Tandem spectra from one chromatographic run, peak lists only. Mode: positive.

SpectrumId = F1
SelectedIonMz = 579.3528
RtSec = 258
# M/Z,norm. int.
121.0989,15
133.1036,14
157.0632,16
169.1029,22
171.1200,26
173.0609,14
175.0800,22
179.0695,16
187.1121,20
189.1295,23
197.0961,27
198.0702,18
199.1112,42
201.0924,13
205.1209,32
209.1045,17
210.1008,16
221.1394,20
223.1400,25
225.1275,30
227.1449,18
233.1242,15
238.1381,24
239.1016,23
255.1335,32
257.1571,100
258.1563,14
266.1279,16
267.1384,19
269.1536,24
285.1504,49
295.1306,27
307.1372,15
315.1649,15
325.1369,28
343.1502,13

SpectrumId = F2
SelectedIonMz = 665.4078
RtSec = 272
# M/Z,norm. int.
155.0773,19
157.0999,16
169.1016,18
181.1018,16
183.1139,29
192.0945,16
193.1033,19
195.1189,23
197.1316,18
199.1125,26
201.0947,18
205.0983,26
207.1177,40
208.1298,24
211.1134,20
217.1100,18
223.1163,30
223.1445,21
235.1131,19
241.1259,30
247.1493,20
249.1308,17
250.1383,24
251.1430,27
253.1194,38
260.1193,21
265.1599,32
266.1611,17
278.1236,16
281.1543,22
283.1687,29
293.1540,54
299.1663,44
311.1644,100
312.1660,23
329.1750,31

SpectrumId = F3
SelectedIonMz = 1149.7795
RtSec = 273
# M/Z,norm. int.
119.0876,15
181.1006,19
187.1105,15
197.1246,22
199.0768,15
207.1190,15
209.0968,14
223.1136,20
225.1287,44
232.1283,18
235.1481,27
236.1157,14
237.1278,20
241.1549,16
251.1337,19
253.1264,67
254.1309,21
255.1440,18
263.1428,17
265.1572,24
268.1382,23
269.1539,38
281.1530,32
282.1605,16
283.1720,37
293.1521,54
309.1471,28
311.1651,100
327.1560,26
329.1770,29
330.1769,16
345.1729,15
385.1600,14
539.3733,14
585.3383,58
586.3399,23

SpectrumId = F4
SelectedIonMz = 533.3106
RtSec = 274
# M/Z,norm. int.
105.0686,7
169.1025,8
181.1009,9
197.0961,10
203.1080,7
206.1118,8
207.1163,7
209.0961,19
211.0746,7
221.0973,8
221.1325,9
225.0901,11
233.1329,8
237.0911,7
239.1050,8
241.0863,8
249.1250,19
251.1037,12
251.1440,20
252.1154,15
253.1217,100
254.1256,17
255.1029,7
261.1329,8
264.1168,8
265.1216,10
267.1380,55
268.1433,9
269.1536,10
277.1205,7
279.1401,20
295.1321,10
297.1470,21
307.1367,11
325.1437,20
343.1566,8

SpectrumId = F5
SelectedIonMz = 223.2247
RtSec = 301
# M/Z,norm. int.
81.0678,10
92.0555,12
93.0692,9
94.0723,18
95.0840,6
96.0862,6
105.0673,10
106.0708,11
107.0833,17
108.0867,5
109.0892,7
110.1039,4
120.0856,8
124.0906,10
124.1185,7
124.9435,7
149.1090,8
149.1325,15
150.1371,100
151.1359,7
161.0113,6

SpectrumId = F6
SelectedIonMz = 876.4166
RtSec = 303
# M/Z,norm. int.
85.0647,6
217.0871,10
227.0697,69
228.0733,6
245.0809,100
246.0843,14
327.1227,5
329.1376,94
330.1425,26
573.2128,4
657.2723,15
658.2789,5
757.3116,4
759.3429,5
876.4208,6

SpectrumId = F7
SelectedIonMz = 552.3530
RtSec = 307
# M/Z,norm. int.
91.0577,12
105.0707,15
143.0878,15
145.1023,13
155.0808,20
157.1006,17
159.0796,26
159.1154,15
168.0904,18
169.1015,31
170.1067,26
173.0947,25
180.0938,15
183.1140,35
184.1254,16
185.0966,11
187.0745,43
187.1099,61
188.0849,14
201.1259,25
212.1279,11
213.1307,25
214.1001,16
215.0673,15
215.1048,19
223.1149,11
229.1210,100
230.1269,23
243.0973,12
243.1413,34
245.1494,14
257.1171,82
285.1111,13
289.1411,72
299.1191,19
317.1355,54

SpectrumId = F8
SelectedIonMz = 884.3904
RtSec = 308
# M/Z,norm. int.
175.0393,8
217.0867,4
227.0696,40
228.0769,6
245.0817,100
246.0843,16
251.0673,5
329.1398,17
351.1201,33
352.1234,8
453.1897,81
454.1927,25
471.1997,5
884.3912,91

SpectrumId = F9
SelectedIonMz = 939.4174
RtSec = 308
# M/Z,norm. int.
175.0398,7
217.0864,6
227.0701,51
228.0746,8
245.0811,81
246.0865,12
329.1385,100
330.1402,18
573.2201,6
657.2698,14
658.2764,6
759.3426,6

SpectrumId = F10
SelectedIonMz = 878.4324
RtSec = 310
# M/Z,norm. int.
85.0656,4
175.0386,12
217.0880,7
227.0706,78
228.0748,11
245.0810,92
246.0856,12
329.1394,100
330.1424,16
657.2697,8
658.2845,4
759.3405,6
878.4294,7

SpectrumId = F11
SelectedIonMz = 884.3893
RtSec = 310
# M/Z,norm. int.
137.9123,3
149.1321,4
157.0581,3
175.0397,12
217.0937,7
227.0702,47
228.0728,14
245.0817,93
246.0847,17
329.1359,29
351.1240,36
352.1220,6
453.1888,89
454.1926,41
455.1913,7
595.5593,3
781.3231,7
884.3915,100

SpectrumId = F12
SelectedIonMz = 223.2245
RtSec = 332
# M/Z,norm. int.
79.0500,20
80.0409,6
93.0685,26
94.0726,20
95.0753,11
105.0469,22
106.0455,9
106.0738,14
107.0854,12
108.0891,29
110.1048,14
119.0879,14
120.0651,26
121.1020,8
122.1002,11
124.1038,17
133.0686,5
133.9679,8
137.1260,18
142.9500,8
149.1355,36
150.1344,100
151.1413,11
155.9753,8
205.1956,8
206.1887,15

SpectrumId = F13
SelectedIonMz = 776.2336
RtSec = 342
# M/Z,norm. int.
91.0569,22
149.0464,4
167.0550,18
168.0564,5
184.0707,4
223.0633,32
224.0708,5
225.0450,43
226.0414,9
239.0918,7
267.0022,10
281.0533,17
283.0300,3
285.0098,55
286.0128,9
297.0862,13
299.0607,100
300.0617,15
301.0611,7
303.0190,4
343.0045,4
355.0715,76
356.0684,16
357.0695,8
359.0293,37
360.0284,13
361.0204,3
371.1022,59
372.1007,12
373.1058,4
415.0275,4
429.0898,29
430.0864,7
445.1215,22
446.1234,8
503.1056,7

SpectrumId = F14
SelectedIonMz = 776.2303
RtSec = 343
# M/Z,norm. int.
91.0568,45
167.0542,16
207.0298,5
223.0646,31
224.0684,9
225.0407,59
226.0440,14
227.0285,8
239.0881,6
266.9979,6
268.0028,5
268.9837,6
281.0491,14
283.0330,5
285.0097,43
286.0126,9
287.0126,6
297.0821,12
299.0612,100
300.0612,25
301.0672,5
303.0153,8
341.0147,9
355.0694,62
356.0714,15
357.0672,5
359.0287,39
360.0257,5
371.1030,39
372.1052,7
429.0858,24
430.0817,8
445.1233,13
446.1188,6
447.1154,5
503.1051,7

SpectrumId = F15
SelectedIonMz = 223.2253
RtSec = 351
# M/Z,norm. int.
79.0535,5
81.0670,10
82.0720,7
91.0546,7
93.0713,12
94.0719,7
95.0517,9
96.0564,8
105.0434,15
105.0707,11
107.0849,64
108.0880,36
109.0933,9
119.0586,8
120.0958,14
121.1009,26
123.1127,10
124.1194,17
132.9589,22
136.1185,20
140.9506,8
146.1014,7
149.1277,22
150.1338,100
151.1196,8
162.1356,7
200.9760,6
206.2036,8
223.2220,13

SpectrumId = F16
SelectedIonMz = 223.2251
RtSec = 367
# M/Z,norm. int.
79.0503,13
82.0724,9
84.0864,5
91.0182,11
91.0543,34
92.0621,9
93.0729,18
94.0745,14
105.0411,7
105.0683,7
107.0850,23
108.0895,34
109.1066,13
120.0923,23
121.1029,14
122.1049,17
124.1223,7
135.1189,6
136.1212,17
148.1193,12
149.1335,43
150.1368,100
177.9543,11
178.1701,6
206.1955,19

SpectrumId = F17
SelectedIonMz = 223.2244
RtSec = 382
# M/Z,norm. int.
80.0569,11
81.0695,8
82.0713,4
91.0528,19
92.0553,22
93.0694,22
94.0747,5
105.0450,6
105.0670,5
107.0859,35
108.0881,24
109.0616,4
119.0933,8
122.1069,13
124.1209,13
134.9839,6
135.1148,12
136.1128,6
149.1323,32
150.1351,100
164.1499,4
205.1998,4
206.2009,8

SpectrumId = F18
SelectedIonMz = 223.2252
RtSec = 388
# M/Z,norm. int.
79.0556,17
81.0710,18
82.0770,7
91.0530,18
92.0583,5
93.0691,14
94.0728,21
96.0530,5
96.0953,10
98.8976,5
105.0470,10
105.0696,12
106.0555,9
107.0867,8
108.0876,22
109.1017,10
110.1062,7
120.0649,18
122.1050,19
123.1182,22
124.1138,14
132.9591,8
136.1201,8
149.1325,11
150.1370,100
206.2018,31
207.1981,7
223.2249,6

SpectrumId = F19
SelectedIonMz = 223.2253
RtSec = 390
# M/Z,norm. int.
77.0375,13
82.0646,10
91.0552,15
93.0718,16
94.0733,9
95.0829,8
96.0570,16
96.0906,20
105.0457,8
105.0673,6
106.0507,7
106.0742,15
107.0839,44
108.0875,29
109.1021,5
120.0892,6
121.1018,25
122.1076,10
132.9619,7
134.1050,8
135.1162,8
136.1129,4
138.9693,9
149.1076,5
149.1326,63
150.1349,100
151.1441,10
182.9578,7
204.1913,5
206.2036,26

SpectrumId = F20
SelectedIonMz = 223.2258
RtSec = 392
# M/Z,norm. int.
79.0536,10
81.0719,37
82.0733,7
91.0534,6
92.0561,8
93.0690,33
94.0734,12
95.0473,25
95.0903,7
96.0523,7
105.0419,4
105.0706,12
106.0732,10
107.0878,51
108.0894,26
109.0640,6
109.0988,5
110.1082,7
114.9487,5
119.0579,5
120.0636,6
121.1036,18
122.1033,12
136.1201,25
149.1334,47
150.1371,100
151.1411,8
155.9763,5
206.0910,7
206.2031,18
223.2241,11

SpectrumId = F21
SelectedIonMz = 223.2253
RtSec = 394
# M/Z,norm. int.
79.0519,27
82.0727,11
84.0886,11
91.0518,22
92.0509,7
93.0700,42
95.0429,11
103.9561,4
107.0820,13
108.0896,16
109.0993,15
110.1013,10
116.9726,6
119.0605,8
119.0832,8
120.0682,9
122.1057,8
123.1170,11
124.1188,13
124.9454,10
136.1219,20
149.1323,69
150.1362,100
206.1993,43

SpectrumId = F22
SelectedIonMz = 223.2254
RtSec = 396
# M/Z,norm. int.
79.0549,9
80.0577,6
81.0712,17
82.0724,4
91.0561,20
93.0700,14
94.0766,14
95.0856,6
105.0443,17
105.0706,4
106.0435,16
106.0767,4
107.0827,11
108.0888,51
119.0825,5
120.0651,8
121.1002,10
123.1151,8
149.1328,45
150.1358,100
205.2002,5
206.2057,18

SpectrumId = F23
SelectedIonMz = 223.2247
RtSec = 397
# M/Z,norm. int.
79.0086,9
79.0510,8
80.0568,8
91.0549,15
92.0587,6
93.0684,15
93.9547,3
94.0763,11
105.0406,6
106.0459,5
106.0750,14
107.0879,14
108.0881,21
110.1003,5
119.0852,5
121.0964,9
122.1053,14
123.1082,10
124.1220,7
135.1159,5
149.1323,12
150.1364,100
206.1986,22
207.2064,4
223.2227,3

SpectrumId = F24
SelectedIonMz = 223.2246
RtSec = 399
# M/Z,norm. int.
79.0538,9
81.0698,5
82.0737,6
91.0550,16
93.0698,26
94.0756,40
95.0591,7
95.0802,10
96.0915,6
105.0438,17
105.0683,12
106.0781,6
107.0887,27
108.0865,25
109.0661,6
109.1032,4
119.0883,6
120.0594,6
122.1010,5
124.0813,9
124.1224,5
135.1077,18
149.1311,24
150.1369,100
151.1409,7
163.1420,4
206.2109,8

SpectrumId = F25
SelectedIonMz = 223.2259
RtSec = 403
# M/Z,norm. int.
78.0478,9
79.0503,4
81.0724,11
83.0872,6
91.0518,9
93.0693,25
95.0811,9
96.0895,7
105.0429,12
106.0762,10
107.0853,9
108.0885,20
109.0646,5
109.0963,11
122.1058,9
124.1215,12
135.1180,6
136.1186,5
147.1179,5
149.1306,23
150.1352,100
164.1467,5
206.2009,15

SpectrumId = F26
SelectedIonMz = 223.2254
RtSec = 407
# M/Z,norm. int.
77.0371,9
79.0494,10
80.0611,11
91.0568,17
92.0610,19
93.0637,18
94.0759,15
95.0493,9
95.0829,7
105.0434,9
105.0688,7
106.0471,8
107.0853,23
108.0860,27
109.0474,8
120.0792,9
121.0997,17
122.0908,8
123.1158,6
124.1224,20
133.1040,7
149.1339,38
150.1376,100
206.2000,36
207.1963,6

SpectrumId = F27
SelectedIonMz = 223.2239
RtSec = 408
# M/Z,norm. int.
79.0539,16
92.0581,8
93.0726,11
94.0739,17
95.0848,10
105.0420,8
105.0695,37
106.0695,21
107.0848,28
108.0868,46
119.0577,10
120.0616,5
121.0759,6
121.0967,12
122.1032,18
124.1189,20
148.1224,4
149.1286,22
150.1370,100
162.1313,5
205.1957,4
206.1973,32
207.1960,4

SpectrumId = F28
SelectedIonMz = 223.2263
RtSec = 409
# M/Z,norm. int.
79.0539,6
81.0764,11
92.0587,20
93.0708,21
104.9124,13
105.0425,11
105.0706,17
106.0467,20
107.0853,19
108.0886,24
109.0650,12
119.0852,17
120.0634,5
121.1042,6
122.1065,19
134.0796,4
134.1110,9
139.9857,4
149.1088,12
149.1339,16
150.1358,100
206.1996,6
223.2288,7

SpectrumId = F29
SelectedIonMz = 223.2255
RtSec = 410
# M/Z,norm. int.
79.0558,8
79.9546,10
81.0704,9
91.0487,6
93.0713,25
94.0751,8
95.0865,5
105.0447,24
105.0695,13
107.0832,25
108.0889,20
110.1048,7
120.0851,7
122.0918,7
124.0891,7
124.1215,7
133.0733,6
136.1203,12
138.0359,4
149.1346,36
150.1356,100
206.1999,26
223.2253,6

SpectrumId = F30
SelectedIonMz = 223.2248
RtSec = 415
# M/Z,norm. int.
80.0578,5
81.0711,12
82.0720,14
91.0547,36
92.0604,8
93.0708,30
94.0704,17
96.0888,9
105.0442,32
106.0765,7
107.0837,56
108.0906,11
109.0557,9
109.0989,7
110.0666,8
120.0642,15
121.1008,8
122.1035,7
123.0787,10
123.1151,12
135.1129,6
136.1205,8
149.1337,30
150.1367,100
151.1430,5
206.1996,40
207.2066,9

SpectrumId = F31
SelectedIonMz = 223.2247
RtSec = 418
# M/Z,norm. int.
79.0489,11
81.0638,5
82.0741,14
91.0548,38
92.0580,26
93.0721,36
94.0736,22
105.0459,26
105.0700,6
106.0502,12
107.0513,8
107.0853,41
108.0899,6
109.0806,6
109.0991,11
110.1040,10
119.0868,9
120.0637,6
122.1034,12
123.1039,8
123.1227,7
124.1182,27
132.9568,13
135.1230,16
136.1196,18
137.1290,8
149.1336,99
150.1355,62
206.1597,11
206.2000,100

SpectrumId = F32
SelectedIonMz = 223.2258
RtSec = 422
# M/Z,norm. int.
81.0722,32
82.0722,9
91.0550,44
92.0592,14
93.0652,16
94.0732,25
95.0470,15
96.0864,9
98.1036,7
105.0258,8
105.0491,9
106.0456,14
106.0735,15
107.0856,15
108.0875,26
110.0987,9
121.1019,16
122.1004,15
124.1217,7
136.1204,22
149.1318,26
150.1370,100
163.1482,6
164.1501,6
206.1977,63

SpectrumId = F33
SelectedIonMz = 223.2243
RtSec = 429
# M/Z,norm. int.
79.0198,5
79.0571,4
81.0693,11
82.0703,5
84.0893,8
91.0563,27
93.0700,17
96.0910,6
105.0449,20
107.0872,22
108.0877,32
109.0935,9
111.1095,4
119.0625,10
120.0879,7
121.1005,6
122.1055,5
123.1188,4
135.1194,8
136.1191,6
149.1344,65
150.1364,100
162.1419,9
206.1617,7
206.2008,32
207.2020,5

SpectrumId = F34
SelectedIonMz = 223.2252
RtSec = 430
# M/Z,norm. int.
78.0364,10
79.0546,7
80.0587,22
81.0716,47
82.0733,6
92.0616,15
94.0691,19
96.0872,8
105.0454,8
106.0456,5
106.0704,9
107.0869,43
108.0870,16
110.0679,6
117.0754,10
121.0992,8
122.1077,15
132.9140,5
136.1225,22
149.1338,45
150.1356,100
151.1384,6
206.1957,34
223.2244,9

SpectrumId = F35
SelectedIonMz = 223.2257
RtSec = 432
# M/Z,norm. int.
79.0529,30
82.0723,10
91.0528,17
92.0599,27
93.0708,34
94.0751,24
96.0513,5
96.9484,5
105.0253,7
105.0466,13
105.0667,14
106.0719,6
107.0869,31
108.0883,24
109.1012,18
119.0854,8
120.0627,7
121.1022,5
122.0705,11
122.1031,7
123.1184,23
124.1163,12
133.0779,6
135.1191,5
137.1347,6
149.1345,44
150.1364,100
206.1992,23

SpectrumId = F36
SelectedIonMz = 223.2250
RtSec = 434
# M/Z,norm. int.
81.0703,9
91.0538,24
92.0591,9
93.0679,17
94.0732,11
95.0479,14
95.0844,6
105.0683,5
106.0774,8
107.0859,11
108.0869,25
120.0670,6
122.1028,12
123.1146,5
134.0742,6
136.1229,9
149.1316,29
150.1353,100
163.1460,5
206.1972,12
206.9756,3

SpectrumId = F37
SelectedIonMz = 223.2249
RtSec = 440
# M/Z,norm. int.
79.0547,20
80.0592,7
81.0701,12
91.0571,10
92.0346,6
93.0716,9
94.0715,17
95.0508,8
96.0887,5
98.8912,14
105.0432,32
105.0701,16
107.0862,37
108.0924,8
109.1028,19
119.0350,8
119.0817,9
120.0864,9
121.1009,10
123.1121,8
124.1156,11
136.1174,21
149.1350,66
150.1365,100
206.1974,36

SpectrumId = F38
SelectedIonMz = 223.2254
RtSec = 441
# M/Z,norm. int.
80.0566,8
81.0663,26
82.0695,17
91.0512,12
92.0569,10
93.0696,42
96.0936,15
105.0433,16
105.0688,8
106.0480,9
106.0639,17
107.0857,39
108.0882,20
109.0996,10
119.0861,6
121.1000,9
122.1003,13
123.1194,9
136.1172,14
141.9350,8
149.1324,51
150.1382,100
150.1788,8
164.1532,7
206.1978,24

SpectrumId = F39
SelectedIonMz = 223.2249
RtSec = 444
# M/Z,norm. int.
79.0547,17
80.0481,12
81.0698,18
82.0618,8
83.0830,4
91.0543,8
92.0585,23
93.0203,5
93.0706,31
94.0684,12
95.0520,6
105.0694,18
106.0769,14
107.0842,39
108.0887,26
109.0630,6
109.0946,12
112.1185,7
120.0602,4
121.1073,9
122.1031,44
123.0855,8
123.1184,7
124.1214,5
136.1215,11
149.1348,26
150.1357,100
151.1413,6
157.9612,6
164.1546,14
199.9893,9
206.1963,35

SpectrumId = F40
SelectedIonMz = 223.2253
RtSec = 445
# M/Z,norm. int.
77.0389,11
78.0091,12
79.0546,7
80.0574,6
91.0554,13
92.0585,17
93.0702,19
94.0721,10
105.0115,7
105.0438,10
106.0740,16
107.0806,30
108.0882,7
109.1026,12
110.1093,11
119.0554,6
119.0836,7
120.0643,6
121.1001,17
122.1042,20
123.1176,6
124.1255,10
136.1199,4
149.1344,42
150.1384,100
177.1682,6
206.1995,12
223.2278,4

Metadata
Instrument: Maxis II HD Bruker q-TOF
This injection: run type: standard
Title: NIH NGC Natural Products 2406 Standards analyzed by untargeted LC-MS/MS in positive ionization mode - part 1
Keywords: Natural Products, NIH, Standards, Spectral libraries, Pure compounds
Repository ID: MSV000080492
